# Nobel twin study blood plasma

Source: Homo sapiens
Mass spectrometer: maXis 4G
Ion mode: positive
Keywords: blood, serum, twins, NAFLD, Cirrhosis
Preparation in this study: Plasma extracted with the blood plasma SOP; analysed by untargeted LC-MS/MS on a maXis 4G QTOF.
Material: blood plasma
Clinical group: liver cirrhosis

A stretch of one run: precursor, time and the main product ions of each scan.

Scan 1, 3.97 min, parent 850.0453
	[808.0051,100]
	[850.0530,29]
	[809.0013,21]
	[675.9797,15]
	[153.0013,13]
	[543.9710,12]
	[411.9617,11]
	[471.9570,11]
	[348.9807,11]
	[563.9771,11]
	[287.1476,11]
	[313.0293,10]
	[311.0437,10]
	[555.9338,10]

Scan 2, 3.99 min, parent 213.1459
	[213.1459,100]
	[195.1367,11]
	[131.9294,9]
	[177.1672,8]
	[183.0314,8]
	[170.9440,8]
	[186.0295,7]
	[187.0119,7]
	[153.0582,6]
	[203.1085,6]
	[169.9855,6]
	[207.0411,6]
	[172.9563,6]
	[111.9394,6]

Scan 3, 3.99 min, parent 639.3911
	[639.3985,100]
	[560.9036,7]
	[220.0022,7]
	[366.0088,7]
	[468.7312,7]
	[577.2352,7]
	[520.4243,7]
	[633.5612,6]
	[352.1010,6]
	[522.0123,6]
	[637.3806,6]
	[219.0842,6]
	[463.2420,6]
	[580.1040,6]

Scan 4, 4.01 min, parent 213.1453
	[213.1425,100]
	[128.9838,25]
	[84.9594,19]
	[197.0445,19]
	[172.9588,18]
	[153.0833,17]
	[209.9340,17]
	[123.0755,16]
	[125.9779,16]
	[143.9878,16]
	[114.9505,15]
	[147.0416,15]
	[144.9559,14]
	[95.0500,13]

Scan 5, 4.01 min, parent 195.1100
	[195.1123,100]
	[177.0927,55]
	[153.0494,35]
	[138.0678,34]
	[133.0299,32]
	[164.9998,30]
	[131.9660,24]
	[135.0417,24]
	[152.9268,24]
	[188.0002,24]
	[118.0300,21]
	[125.0219,19]
	[97.0648,18]
	[151.1050,18]

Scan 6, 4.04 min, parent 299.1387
	[299.1401,100]
	[211.1238,11]
	[225.1032,10]
	[279.2356,9]
	[197.1093,7]
	[255.2173,7]
	[196.0948,7]
	[179.9809,6]
	[297.1681,6]
	[284.1173,6]
	[200.0835,5]
	[223.0827,5]
	[239.1201,5]
	[240.1077,5]

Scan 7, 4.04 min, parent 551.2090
	[375.1789,100]
	[115.9576,61]
	[454.2975,49]
	[526.9902,42]
	[376.1742,30]
	[507.4977,24]
	[267.8624,19]
	[92.9426,18]
	[549.3214,17]
	[452.2929,16]
	[529.0264,15]
	[314.1461,15]
	[279.0454,14]
	[292.9537,14]

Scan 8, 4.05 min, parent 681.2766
	[299.1355,100]
	[429.1599,48]
	[300.1454,32]
	[315.1002,31]
	[340.1347,27]
	[103.0779,26]
	[334.7279,25]
	[158.9785,25]
	[239.1190,25]
	[454.1077,22]
	[495.5572,22]
	[678.4697,22]
	[338.1251,22]
	[196.0969,20]

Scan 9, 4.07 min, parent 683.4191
	[683.4125,100]
	[299.1352,30]
	[190.0850,15]
	[486.0406,12]
	[447.1587,11]
	[331.1239,10]
	[420.2242,10]
	[597.0687,9]
	[650.2632,9]
	[529.0184,9]
	[206.0991,9]
	[305.2929,9]
	[520.2443,9]
	[619.2402,9]

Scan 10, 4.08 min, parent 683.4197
	[683.4222,100]
	[207.1128,9]
	[162.0857,9]
	[383.0093,9]
	[490.1430,9]
	[383.1968,7]
	[348.1786,7]
	[498.1992,7]
	[227.0348,7]
	[448.9145,7]
	[394.9351,7]
	[574.6604,6]
	[593.0179,6]
	[231.1069,6]

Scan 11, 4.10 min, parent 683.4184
	[683.4136,100]
	[299.1356,10]
	[479.1553,8]
	[459.2097,7]
	[425.1305,7]
	[280.1012,6]
	[403.7127,6]
	[253.1399,6]
	[401.1081,6]
	[467.2037,6]
	[649.2393,5]
	[190.0602,5]
	[295.1161,5]
	[426.1459,5]

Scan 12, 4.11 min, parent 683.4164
	[683.4167,100]
	[299.1404,24]
	[681.4155,23]
	[170.0956,18]
	[285.1166,15]
	[441.9367,14]
	[146.0943,14]
	[334.1378,13]
	[644.9545,13]
	[133.0852,12]
	[200.1057,12]
	[463.1478,12]
	[175.0011,11]
	[536.2901,11]

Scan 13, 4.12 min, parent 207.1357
	[207.1354,100]
	[190.0850,16]
	[125.9883,14]
	[109.0638,13]
	[83.0843,12]
	[182.1165,12]
	[115.1078,12]
	[128.9851,11]
	[169.9890,11]
	[164.0466,11]
	[185.1203,11]
	[146.0746,10]
	[125.0957,10]
	[123.0812,9]

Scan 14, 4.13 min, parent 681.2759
	[429.1682,100]
	[299.1405,58]
	[300.1438,34]
	[285.1224,22]
	[271.1421,17]
	[649.2559,14]
	[286.1331,13]
	[211.1259,9]
	[679.2169,8]
	[411.1554,8]
	[133.0896,7]
	[227.1155,7]
	[430.1702,7]
	[351.1297,7]

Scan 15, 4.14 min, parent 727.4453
	[727.4449,100]
	[488.5580,10]
	[637.0386,9]
	[579.9821,9]
	[225.0781,8]
	[529.1548,8]
	[419.8669,8]
	[475.9315,8]
	[709.1136,8]
	[321.9269,7]
	[403.4560,7]
	[476.0934,7]
	[89.0416,7]
	[570.5438,7]

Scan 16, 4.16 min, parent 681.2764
	[299.1391,100]
	[429.1715,46]
	[190.9907,29]
	[274.0844,28]
	[285.1237,28]
	[271.1336,25]
	[678.4678,25]
	[681.2755,24]
	[300.1361,23]
	[177.1140,22]
	[243.1124,22]
	[89.0566,22]
	[650.2628,21]
	[201.1042,20]

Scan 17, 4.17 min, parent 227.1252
	[227.1262,100]
	[129.9442,16]
	[149.0822,14]
	[189.0506,14]
	[135.9535,14]
	[207.0761,14]
	[151.0673,13]
	[211.1261,13]
	[130.9507,12]
	[128.9479,12]
	[141.0218,12]
	[164.0592,11]
	[158.0599,11]
	[185.9736,10]

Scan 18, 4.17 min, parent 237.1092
	[237.1098,100]
	[177.0961,12]
	[177.0060,9]
	[125.0306,9]
	[175.9726,9]
	[120.0416,8]
	[119.0840,7]
	[170.9596,7]
	[152.9757,6]
	[178.9525,6]
	[179.0760,6]
	[219.1033,6]
	[203.1812,5]

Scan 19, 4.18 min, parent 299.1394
	[299.1425,100]
	[195.0882,25]
	[239.1208,24]
	[141.0848,17]
	[162.0957,17]
	[263.1222,17]
	[225.0989,16]
	[289.9249,15]
	[160.9187,15]
	[236.1067,15]
	[154.0770,14]
	[258.1308,14]
	[297.1611,14]
	[230.1449,13]

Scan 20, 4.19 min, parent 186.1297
	[163.1152,100]
	[84.9599,26]
	[164.1227,15]
	[121.0594,15]
	[85.0566,13]
	[165.1127,13]
	[143.9570,13]
	[89.0300,13]
	[149.0998,12]
	[99.0629,12]
	[105.9337,11]
	[175.0739,11]
	[93.0349,11]
	[114.0969,11]

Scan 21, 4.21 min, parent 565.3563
	[565.3596,100]
	[321.0973,20]
	[563.3107,19]
	[481.6797,14]
	[386.0304,13]
	[453.0468,13]
	[523.3080,13]
	[548.3364,12]
	[217.1073,11]
	[534.2232,11]
	[349.0209,11]
	[333.1655,11]
	[291.1987,10]
	[400.1977,10]

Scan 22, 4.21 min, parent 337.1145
	[337.1104,100]
	[219.0154,24]
	[243.1508,18]
	[303.7422,16]
	[319.0945,15]
	[123.0833,15]
	[121.0998,15]
	[213.0870,14]
	[315.6571,13]
	[224.1301,13]
	[251.1395,13]
	[163.1087,12]
	[216.1262,12]
	[197.0681,12]

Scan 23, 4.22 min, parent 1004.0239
	[943.9971,100]
	[140.0667,14]
	[432.8006,14]
	[944.9907,13]
	[512.8173,12]
	[735.9651,12]
	[729.4314,11]
	[691.1024,11]
	[463.9689,11]
	[815.9500,11]
	[233.1187,10]
	[515.0734,10]
	[1000.6125,10]
	[126.0423,9]

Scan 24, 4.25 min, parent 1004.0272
	[943.9875,100]
	[175.0356,10]
	[945.0100,10]
	[414.9869,9]
	[668.9630,8]
	[122.0686,8]
	[562.9852,7]
	[235.1266,7]
	[657.1758,7]
	[405.3597,7]
	[98.0633,7]
	[181.0951,7]
	[402.1439,7]
	[644.8980,6]

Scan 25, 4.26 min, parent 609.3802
	[609.3817,100]
	[180.1046,18]
	[229.0939,7]
	[390.7848,7]
	[151.0720,6]
	[138.9799,6]
	[456.1143,6]
	[351.2417,5]
	[209.0427,5]
	[479.2663,5]
	[393.0731,5]
	[556.1528,5]
	[189.1022,5]
	[527.0118,5]

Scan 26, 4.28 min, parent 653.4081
	[653.4122,100]
	[290.1674,11]
	[456.9447,11]
	[204.0918,10]
	[215.1460,10]
	[407.0903,10]
	[331.2291,9]
	[548.5040,9]
	[592.9565,9]
	[450.0393,9]
	[84.9595,9]
	[226.8647,8]
	[240.0627,8]
	[426.8447,8]

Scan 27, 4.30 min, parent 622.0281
	[622.0296,100]
	[540.0099,14]
	[477.9879,7]
	[475.9933,5]
	[311.9481,4]
	[164.9562,4]
	[393.9675,4]
	[274.9306,3]
	[246.9192,3]
	[351.9705,3]
	[391.9804,3]
	[331.9526,3]
	[413.9744,3]
	[412.9839,3]

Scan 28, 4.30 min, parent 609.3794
	[609.3851,100]
	[607.3587,24]
	[303.1698,18]
	[116.0728,12]
	[526.4753,12]
	[383.9631,12]
	[248.0366,12]
	[522.7603,12]
	[230.0838,11]
	[572.5393,11]
	[210.0509,11]
	[150.0032,10]
	[130.0775,10]
	[365.1860,10]

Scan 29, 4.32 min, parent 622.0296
	[622.0300,100]
	[540.0037,13]
	[185.9459,6]
	[227.9257,6]
	[393.9728,5]
	[430.3020,4]
	[289.9481,3]
	[229.9181,3]
	[292.9175,3]
	[329.9597,3]
	[509.0172,3]
	[244.9198,3]
	[291.9336,3]
	[199.1503,2]

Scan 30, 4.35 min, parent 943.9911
	[943.9882,100]
	[608.7405,27]
	[600.9001,19]
	[725.7325,18]
	[171.0990,16]
	[663.2104,16]
	[757.9855,16]
	[792.1882,15]
	[931.2527,15]
	[153.0577,14]
	[205.0492,14]
	[724.1227,14]
	[486.7054,14]
	[534.5577,14]

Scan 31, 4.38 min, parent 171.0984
	[171.0998,100]
	[128.0781,18]
	[145.9304,17]
	[167.9474,16]
	[152.9998,15]
	[128.0581,15]
	[97.9929,13]
	[146.0139,13]
	[153.0887,13]

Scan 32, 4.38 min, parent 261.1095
	[261.1103,100]
	[171.0397,13]
	[123.9507,12]
	[209.0710,12]
	[203.0977,11]
	[223.9876,11]
	[140.9558,10]
	[203.1104,10]
	[176.9833,10]
	[215.0190,10]
	[113.9631,9]
	[225.0278,9]
	[139.1097,9]
	[229.0300,9]

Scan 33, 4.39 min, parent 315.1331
	[315.1347,100]
	[85.0267,68]
	[287.1398,48]
	[255.1162,26]
	[297.1192,23]
	[227.1187,23]
	[269.1279,22]
	[255.1573,21]
	[288.1437,18]
	[296.1952,13]
	[103.0737,11]
	[112.0863,11]
	[279.2309,10]
	[79.0456,10]

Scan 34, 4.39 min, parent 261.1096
	[261.1090,100]
	[111.0811,15]
	[238.0213,10]
	[168.1036,9]
	[218.1174,8]
	[164.9289,7]
	[147.0827,7]
	[142.0038,7]
	[177.9417,6]
	[233.1108,6]
	[95.0493,6]
	[80.9463,6]
	[251.0571,6]
	[199.9680,5]

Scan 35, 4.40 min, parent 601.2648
	[601.2680,100]
	[299.1401,56]
	[599.2540,27]
	[303.1358,20]
	[226.1100,19]
	[297.1201,19]
	[285.1244,18]
	[300.1367,18]
	[584.2557,18]
	[252.1183,17]
	[241.1285,16]
	[540.2422,15]
	[184.0695,14]
	[581.5535,14]

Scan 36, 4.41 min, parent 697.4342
	[697.4289,100]
	[197.0817,8]
	[695.4117,7]
	[629.6045,6]
	[399.1464,6]
	[239.0435,5]
	[301.9759,5]
	[131.0855,5]
	[341.0080,5]
	[398.1200,5]
	[407.0464,4]
	[496.9959,4]
	[550.8598,4]
	[650.1147,4]

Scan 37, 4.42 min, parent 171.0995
	[171.0979,100]
	[128.9837,17]
	[131.9321,16]
	[138.0432,12]
	[127.0766,12]
	[125.0987,12]
	[142.0745,12]
	[84.9583,11]
	[135.9916,11]
	[100.9951,10]
	[161.0138,10]
	[145.9303,10]
	[89.9383,9]
	[154.0022,9]

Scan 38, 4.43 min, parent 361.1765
	[361.1796,100]
	[191.0795,37]
	[255.1174,36]
	[129.0530,35]
	[160.0755,27]
	[343.1676,26]
	[309.1909,22]
	[226.0637,22]
	[205.1428,19]
	[149.0694,17]
	[263.1130,17]
	[275.0829,17]
	[315.1609,17]
	[286.1169,16]

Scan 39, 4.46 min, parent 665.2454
	[333.1054,100]
	[315.1351,88]
	[187.0860,46]
	[269.0923,43]
	[188.0702,42]
	[315.0960,41]
	[334.1057,33]
	[270.1104,31]
	[200.1040,29]
	[575.0349,28]
	[232.0883,27]
	[243.1059,26]
	[316.1476,24]
	[162.0532,24]

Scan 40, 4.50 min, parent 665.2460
	[315.1291,100]
	[316.1387,55]
	[333.1032,48]
	[233.0924,44]
	[241.0991,33]
	[334.1165,33]
	[231.0767,31]
	[187.0884,28]
	[188.0664,28]
	[529.1934,24]
	[218.0901,24]
	[315.0987,22]
	[266.0983,21]
	[629.1926,20]

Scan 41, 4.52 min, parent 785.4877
	[785.4905,100]
	[783.5002,22]
	[519.2198,21]
	[508.5882,19]
	[198.8971,18]
	[512.2147,18]
	[674.5408,18]
	[344.1711,18]
	[412.9355,17]
	[480.8706,17]
	[179.0769,17]
	[197.0759,15]
	[373.1830,15]
	[448.0006,15]

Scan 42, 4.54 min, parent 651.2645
	[651.2604,100]
	[256.1364,26]
	[371.1947,26]
	[185.9541,24]
	[259.1501,24]
	[301.1299,23]
	[333.0828,22]
	[289.9776,21]
	[607.5552,21]
	[175.0297,20]
	[313.1191,20]
	[298.1253,19]
	[475.3415,19]
	[84.0419,18]

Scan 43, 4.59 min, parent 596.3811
	[204.0852,100]
	[594.3495,45]
	[184.0724,42]
	[593.3112,19]
	[131.0824,18]
	[299.1356,17]
	[138.0537,15]
	[203.0852,13]
	[456.1817,13]
	[548.9940,13]
	[377.9698,13]
	[593.3489,13]
	[378.9560,12]
	[211.1306,12]

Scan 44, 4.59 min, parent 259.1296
	[259.1309,100]
	[193.0038,16]
	[229.1265,15]
	[211.0773,12]
	[212.0746,12]
	[146.0692,11]
	[219.1306,10]
	[80.9481,10]
	[109.1057,8]
	[81.0320,8]
	[173.0997,7]
	[110.0708,7]
	[183.0852,6]
	[184.0273,6]

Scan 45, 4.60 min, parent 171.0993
	[171.0983,100]
	[165.0022,32]
	[111.0428,19]
	[93.0723,18]
	[149.0143,17]
	[153.0011,14]
	[118.0118,13]
	[122.0195,13]
	[130.0102,11]
	[153.1306,11]
	[115.9569,10]
	[110.9753,9]
	[148.0219,9]
	[131.9318,8]

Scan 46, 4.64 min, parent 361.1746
	[315.1349,100]
	[361.1800,95]
	[283.1074,60]
	[231.1205,49]
	[255.1168,48]
	[329.1515,42]
	[343.1653,37]
	[241.1000,35]
	[284.1060,33]
	[111.0424,31]
	[190.0837,29]
	[199.0876,28]
	[129.0509,25]
	[162.0926,25]

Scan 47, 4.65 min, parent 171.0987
	[171.0962,100]
	[149.0117,23]
	[97.1019,20]
	[128.9610,13]
	[137.0965,13]
	[110.9764,12]
	[154.9353,12]
	[131.9200,9]
	[97.9688,8]

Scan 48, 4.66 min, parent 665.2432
	[315.1331,100]
	[333.1147,93]
	[334.1119,88]
	[89.0593,86]
	[229.0980,71]
	[461.1490,68]
	[255.1136,67]
	[529.2047,67]
	[315.0999,66]
	[443.1470,56]
	[188.0712,54]
	[629.2326,53]
	[232.0856,51]
	[665.2481,51]

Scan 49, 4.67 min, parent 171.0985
	[171.1005,100]
	[149.9432,15]
	[124.1193,13]
	[132.0416,12]
	[165.0061,10]
	[110.0083,10]
	[110.9720,10]
	[118.9406,10]
	[83.0841,9]
	[111.0804,9]
	[153.1314,9]
	[131.9290,6]
	[109.9649,4]

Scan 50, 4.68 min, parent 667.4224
	[667.4222,100]
	[333.1103,16]
	[443.1474,15]
	[188.0716,15]
	[315.1352,14]
	[101.0234,12]
	[529.2529,9]
	[315.0996,9]
	[315.0622,9]
	[333.0254,8]
	[163.0853,7]
	[203.0750,7]
	[429.1826,7]
	[320.0554,7]

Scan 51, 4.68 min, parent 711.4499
	[711.4498,100]
	[346.9726,8]
	[134.0860,8]
	[456.9845,8]
	[616.2762,7]
	[361.2815,7]
	[386.0400,7]
	[197.1275,6]
	[376.9360,6]
	[709.2410,6]
	[621.2010,6]
	[628.1243,6]
	[479.2727,6]
	[665.1035,6]

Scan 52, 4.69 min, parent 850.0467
	[808.0032,100]
	[808.9893,26]
	[850.0561,22]
	[431.9525,16]
	[675.9825,16]
	[175.9857,15]
	[232.9201,15]
	[247.9287,14]
	[156.0601,13]
	[847.0594,13]
	[519.0242,12]
	[847.5305,12]
	[834.4344,12]
	[212.0897,12]

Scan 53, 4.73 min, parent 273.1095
	[82.0766,100]
	[216.1326,94]
	[152.0225,83]
	[158.9956,80]
	[257.1385,80]
	[233.0414,78]
	[169.1053,74]
	[248.9541,74]
	[256.2141,70]
	[166.9887,67]
	[199.0718,61]
	[130.0755,57]
	[202.9619,54]
	[173.0082,52]

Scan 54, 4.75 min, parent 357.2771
	[357.2783,100]
	[203.1752,17]
	[147.1151,17]
	[339.2667,15]
	[161.1342,13]
	[323.2156,10]
	[181.1229,9]
	[261.8343,9]
	[349.0398,9]
	[355.2784,9]
	[136.9515,9]
	[201.0770,9]
	[161.0910,8]
	[111.0867,8]

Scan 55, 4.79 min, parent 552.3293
	[552.3354,100]
	[454.2906,58]
	[184.0705,45]
	[104.1046,33]
	[526.9918,23]
	[549.3441,12]
	[510.1788,12]
	[258.1106,10]
	[539.0051,10]
	[182.0706,10]
	[196.0017,10]
	[466.8349,9]
	[538.5095,9]
	[105.0688,8]

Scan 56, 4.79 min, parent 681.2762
	[299.1361,100]
	[429.1628,48]
	[430.1747,33]
	[681.2665,22]
	[129.1023,22]
	[532.6321,22]
	[426.2088,20]
	[213.0714,19]
	[299.0889,19]
	[258.9470,18]
	[422.1696,18]
	[233.0923,18]
	[627.0575,18]
	[278.1290,17]

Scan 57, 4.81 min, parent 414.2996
	[414.3025,100]
	[293.1549,25]
	[216.9467,24]
	[133.0869,21]
	[226.9484,20]
	[161.1381,20]
	[411.7407,18]
	[386.1035,17]
	[350.9820,16]
	[200.1444,16]
	[297.0961,16]
	[354.8755,16]
	[308.7926,15]
	[339.2744,15]

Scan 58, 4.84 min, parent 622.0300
	[622.0295,100]
	[540.0084,11]
	[432.3141,6]
	[325.1160,3]
	[252.9292,3]
	[285.9544,3]
	[558.0112,3]
	[477.9897,3]
	[331.9520,3]
	[393.9729,3]
	[414.2953,3]
	[287.9471,2]
	[311.9470,2]
	[248.9156,2]

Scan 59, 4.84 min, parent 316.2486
	[316.2491,100]
	[85.0271,34]
	[155.1443,4]
	[184.1446,3]
	[118.0840,2]
	[256.7629,2]
	[86.0284,2]
	[170.9666,2]
	[210.1378,2]
	[215.1428,2]
	[257.1828,2]
	[94.0296,2]
	[156.1419,2]
	[205.1236,2]

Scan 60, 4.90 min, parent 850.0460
	[807.9999,100]
	[809.0067,20]
	[850.0472,18]
	[245.9338,12]
	[675.9823,11]
	[357.9573,10]
	[228.9096,10]
	[211.1162,9]
	[359.9467,9]
	[187.0742,8]
	[276.0637,8]
	[541.0941,8]
	[84.0430,8]
	[215.8512,8]

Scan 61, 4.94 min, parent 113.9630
	[113.9627,100]
	[90.0012,12]

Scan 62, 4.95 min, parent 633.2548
	[299.1394,100]
	[633.2547,64]
	[300.1394,25]
	[190.0844,16]
	[429.1630,14]
	[184.0696,13]
	[615.2637,12]
	[427.1449,11]
	[225.1015,10]
	[255.1107,10]
	[201.1606,10]
	[148.0759,9]
	[240.1247,9]
	[327.1404,9]

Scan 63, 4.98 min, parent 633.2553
	[299.1379,100]
	[399.3240,43]
	[459.3058,39]
	[382.3167,31]
	[400.3264,31]
	[181.1138,29]
	[224.1089,25]
	[401.3351,25]
	[515.2952,23]
	[618.3294,22]
	[210.0731,21]
	[576.3662,20]
	[213.1664,19]
	[568.2550,19]

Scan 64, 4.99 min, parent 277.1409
	[277.1431,100]
	[176.1223,8]
	[142.0677,7]
	[95.0833,7]
	[211.0682,7]
	[260.0934,6]
	[117.9974,6]
	[135.1008,5]
	[239.0629,5]
	[210.0092,5]
	[217.1152,5]
	[235.0253,5]
	[178.1348,5]
	[201.0424,5]

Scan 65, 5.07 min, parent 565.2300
	[341.1132,100]
	[565.2248,36]
	[529.2121,33]
	[313.1233,31]
	[201.0988,30]
	[530.2118,28]
	[359.1267,27]
	[548.2007,25]
	[229.0969,25]
	[411.2009,24]
	[563.3314,23]
	[188.0917,23]
	[87.0788,22]
	[442.2608,22]

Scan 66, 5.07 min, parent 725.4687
	[725.4668,100]
	[120.0812,23]
	[129.1013,23]
	[141.1044,22]
	[672.6232,16]
	[677.0094,16]
	[110.0727,14]
	[181.1043,12]
	[86.0960,12]
	[286.1421,12]
	[444.2493,11]
	[257.1408,10]
	[439.2261,10]
	[147.0790,10]

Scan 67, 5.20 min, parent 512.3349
	[512.3357,100]
	[184.0724,82]
	[104.1064,23]
	[494.3257,8]
	[124.9993,8]
	[184.0427,5]
	[177.1103,5]
	[166.0612,4]
	[387.1201,3]
	[296.0208,3]
	[291.1518,3]
	[341.2118,3]
	[86.0989,2]
	[124.0798,2]

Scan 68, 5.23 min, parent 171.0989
	[171.0982,100]
	[149.0784,7]
	[93.9906,6]
	[160.9874,6]
	[132.0384,6]
	[116.0007,5]
	[111.0497,5]
	[142.0199,5]
	[151.0222,5]
	[111.0780,4]
	[144.0997,4]
	[153.0302,4]
	[129.0601,4]
	[131.9278,4]

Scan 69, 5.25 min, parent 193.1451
	[83.0717,100]
	[82.0660,16]
	[138.1295,15]
	[135.0424,14]
	[119.0475,13]
	[84.0796,12]
	[146.9814,11]
	[170.0741,11]
	[137.0584,9]
	[140.0340,9]
	[87.0422,8]
	[89.0425,8]
	[178.0206,8]
	[153.0363,7]

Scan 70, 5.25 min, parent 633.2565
	[633.2531,100]
	[299.1395,49]
	[89.0583,41]
	[133.0864,31]
	[245.0797,25]
	[452.1979,22]
	[240.1255,19]
	[305.1626,18]
	[144.0824,16]
	[155.1170,16]
	[412.2505,16]
	[458.2015,16]
	[240.0914,16]
	[459.3055,15]

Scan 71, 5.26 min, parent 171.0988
	[171.0997,100]
	[149.9426,6]
	[160.0629,4]
	[80.9653,4]
	[120.0558,4]
	[84.9579,3]
	[131.9288,3]
	[136.1182,3]
	[162.9947,3]
	[110.9729,3]
	[139.9825,3]
	[153.0833,2]
	[154.0166,2]
	[149.0787,2]

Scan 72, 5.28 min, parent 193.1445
	[135.0423,100]
	[83.0703,96]
	[152.9705,47]
	[152.9325,43]
	[127.0027,33]
	[84.0707,30]
	[137.0985,30]
	[160.9884,30]
	[82.0648,28]
	[137.0578,28]
	[142.0224,28]
	[130.0516,27]
	[165.0744,25]
	[150.0119,24]

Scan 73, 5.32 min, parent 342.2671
	[240.2327,100]
	[241.2350,34]
	[85.0285,21]
	[184.1808,13]
	[208.9583,13]
	[285.1394,13]
	[268.8139,12]
	[144.0984,12]
	[179.1502,11]
	[125.0945,10]
	[240.1618,10]
	[109.0981,9]
	[305.2398,9]
	[225.1523,9]

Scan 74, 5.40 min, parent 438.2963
	[214.9844,100]
	[115.0763,94]
	[297.0610,89]
	[368.9568,83]
	[342.9079,81]
	[241.1931,77]
	[368.0762,75]
	[406.0848,75]
	[420.1921,75]
	[161.0620,68]
	[219.0966,68]
	[254.9581,68]
	[369.3325,66]
	[133.0868,62]

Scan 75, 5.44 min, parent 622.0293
	[622.0316,100]
	[540.0103,11]
	[477.9872,7]
	[415.9792,6]
	[541.0085,6]
	[558.0209,6]
	[455.9849,6]
	[289.9437,5]
	[250.9137,5]
	[331.9509,5]
	[225.9305,5]
	[241.9450,5]
	[290.9313,4]
	[246.1275,4]

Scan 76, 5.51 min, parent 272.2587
	[272.2604,100]
	[254.2485,83]
	[255.2549,15]
	[86.0581,10]
	[254.1452,8]
	[100.0748,6]
	[106.0875,6]
	[152.0128,5]
	[166.0150,4]
	[161.1359,4]
	[163.1445,4]
	[174.9963,4]
	[237.1832,4]
	[118.0867,4]

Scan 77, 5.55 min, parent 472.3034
	[472.3061,100]
	[469.7909,96]
	[469.2906,56]
	[147.1023,52]
	[133.0855,38]
	[89.0577,26]
	[457.1572,16]
	[454.2942,15]
	[282.9073,13]
	[219.1593,13]
	[239.2095,11]
	[246.1218,11]
	[198.8624,11]
	[140.9972,11]

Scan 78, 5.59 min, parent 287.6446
	[240.0998,100]
	[162.9462,91]
	[257.0973,80]
	[225.1378,69]
	[111.1157,65]
	[280.8964,59]
	[149.9991,55]
	[92.9432,54]
	[191.0179,49]
	[79.0504,47]
	[159.0748,47]
	[163.9617,45]
	[167.9186,45]
	[206.8236,45]

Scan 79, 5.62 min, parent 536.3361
	[184.0742,100]
	[518.3293,29]
	[534.3289,27]
	[133.0851,24]
	[519.3245,21]
	[95.0841,15]
	[190.0507,15]
	[405.2529,15]
	[175.0380,14]
	[337.1962,13]
	[254.8190,12]
	[310.2006,12]
	[134.9894,12]
	[160.1204,12]

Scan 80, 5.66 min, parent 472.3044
	[472.3049,100]
	[469.2968,22]
	[289.1167,15]
	[251.1270,14]
	[147.1073,12]
	[216.8997,11]
	[305.2690,11]
	[110.0671,11]
	[209.1147,11]
	[231.1036,10]
	[128.1380,10]
	[166.0731,10]
	[174.0759,10]
	[273.0940,10]

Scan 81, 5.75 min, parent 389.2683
	[389.2711,100]
	[353.2451,16]
	[121.1001,14]
	[97.0627,13]
	[372.2557,11]
	[335.2476,10]
	[257.1876,10]
	[159.1154,9]
	[135.1151,9]
	[387.2026,9]
	[133.1013,8]
	[215.1798,7]
	[123.0797,7]
	[175.1491,7]

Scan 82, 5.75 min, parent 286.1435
	[286.1448,100]
	[201.0541,59]
	[171.0452,28]
	[135.0412,21]
	[143.0499,16]
	[115.0527,14]
	[218.1149,7]
	[112.1202,6]
	[268.2502,6]
	[245.1624,6]
	[135.0735,5]
	[136.0449,5]
	[173.0610,5]
	[203.0493,5]

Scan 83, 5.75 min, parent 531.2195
	[531.2144,100]
	[355.1852,51]
	[184.0727,41]
	[124.9996,10]
	[309.1801,10]
	[165.0829,10]
	[463.0705,10]
	[356.1933,9]
	[258.1056,9]
	[104.1048,9]
	[163.1288,9]
	[199.9916,8]
	[287.2003,8]
	[302.8902,8]

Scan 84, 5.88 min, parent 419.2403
	[419.2412,100]
	[165.1031,16]
	[206.0479,11]
	[133.0871,9]
	[382.1165,9]
	[231.0935,8]
	[243.0533,8]
	[267.0313,8]
	[375.1738,8]
	[89.0562,7]
	[123.1151,7]
	[357.2755,7]
	[182.1095,7]
	[131.0705,7]

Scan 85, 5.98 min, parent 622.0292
	[622.0302,100]
	[540.0017,12]
	[477.9831,7]
	[558.0263,6]
	[614.5244,4]
	[269.9348,4]
	[312.9320,4]
	[212.9117,4]
	[246.9334,3]
	[455.9827,3]
	[228.9108,3]
	[133.0935,3]
	[153.0837,3]
	[267.9313,3]

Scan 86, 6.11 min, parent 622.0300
	[622.0305,100]
	[255.2105,40]
	[449.2503,17]
	[256.2166,15]
	[540.0051,10]
	[447.3093,10]
	[429.3040,9]
	[273.2224,9]
	[411.3002,8]
	[147.1189,7]
	[450.2529,6]
	[145.1006,6]
	[257.2211,5]
	[247.9328,5]

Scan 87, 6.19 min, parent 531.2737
	[119.0852,100]
	[531.2712,14]
	[133.0636,11]
	[120.0882,9]
	[263.1288,9]
	[135.0804,5]
	[118.0876,4]
	[411.1773,3]
	[264.1318,3]
	[397.2024,3]
	[415.2169,2]

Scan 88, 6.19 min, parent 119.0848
	[119.0859,100]
	[91.0534,6]
	[108.0433,3]
	[92.0560,2]

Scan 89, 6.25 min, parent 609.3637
	[255.2104,100]
	[609.3643,93]
	[256.2167,40]
	[273.2217,37]
	[449.2401,27]
	[104.1076,24]
	[418.8926,20]
	[161.1352,20]
	[397.3117,18]
	[417.3340,18]
	[607.4148,18]
	[591.3560,17]
	[431.2403,16]
	[433.3321,16]

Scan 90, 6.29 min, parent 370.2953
	[370.2967,100]
	[85.0267,28]
	[311.2271,15]
	[306.8765,8]
	[290.9239,8]
	[268.2610,8]
	[368.2821,8]
	[108.0961,7]
	[149.0990,7]
	[141.1276,6]
	[144.0990,6]
	[216.1022,6]
	[322.9159,6]
	[86.0304,6]

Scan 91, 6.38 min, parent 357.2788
	[357.2836,100]
	[161.1313,26]
	[133.1002,24]
	[339.2330,19]
	[147.1181,18]
	[109.1042,17]
	[189.1275,16]
	[227.1168,15]
	[263.1428,15]
	[163.0400,14]
	[191.9052,13]
	[155.0838,13]
	[108.0873,12]
	[211.1475,12]
